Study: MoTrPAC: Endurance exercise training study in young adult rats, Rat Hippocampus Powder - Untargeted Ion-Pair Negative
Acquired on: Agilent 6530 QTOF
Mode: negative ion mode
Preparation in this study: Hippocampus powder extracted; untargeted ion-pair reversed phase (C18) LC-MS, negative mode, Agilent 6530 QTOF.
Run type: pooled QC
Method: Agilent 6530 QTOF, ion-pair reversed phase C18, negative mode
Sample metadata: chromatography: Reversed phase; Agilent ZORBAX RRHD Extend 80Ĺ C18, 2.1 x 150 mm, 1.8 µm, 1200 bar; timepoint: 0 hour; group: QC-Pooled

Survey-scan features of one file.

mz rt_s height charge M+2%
826.038 596 1.7e3 - -
1070.976 596 1.6e3 - -
867.070 596 1.6e3 - -
1108.098 596 1.2e3 - -
448.005 597 4.0e3 - -
1158.007 597 3.3e3 1 -
794.022 597 2.3e3 - -
730.978 597 1.6e3 - -
1032.995 597 1.6e3 1 -
1054.981 597 1.3e3 - -
1022.952 597 1.2e3 - -
666.997 597 1.0e3 - -
811.046 597 9.1e2 - -
1088.004 598 3.8e3 1 20
809.983 598 3.4e3 - -
1109.988 598 3.4e3 - -
1175.039 598 3.3e3 1 -
1142.013 598 2.9e3 1 -
818.010 598 2.4e3 1 -
723.011 598 1.8e3 - -
714.986 598 1.8e3 - -
670.959 598 1.7e3 - -
890.053 598 1.2e3 - -
699.022 598 1.2e3 - -
530.007 598 1.1e3 - -
468.033 598 1.0e3 - -
803.971 598 9.5e2 - -
511.000 599 3.2e3 - -
802.015 599 2.8e3 - -
1197.021 599 2.4e3 1 -
967.083 599 2.0e3 1 -
707.015 599 1.9e3 - -
674.989 599 1.6e3 - -
1102.018 599 1.6e3 - -
690.987 599 1.5e3 - -
891.010 599 1.2e3 - -
918.998 599 1.1e3 - -
697.180 599 9.1e2 - -
897.015 600 3.5e3 1 -
353.006 600 2.8e3 - -
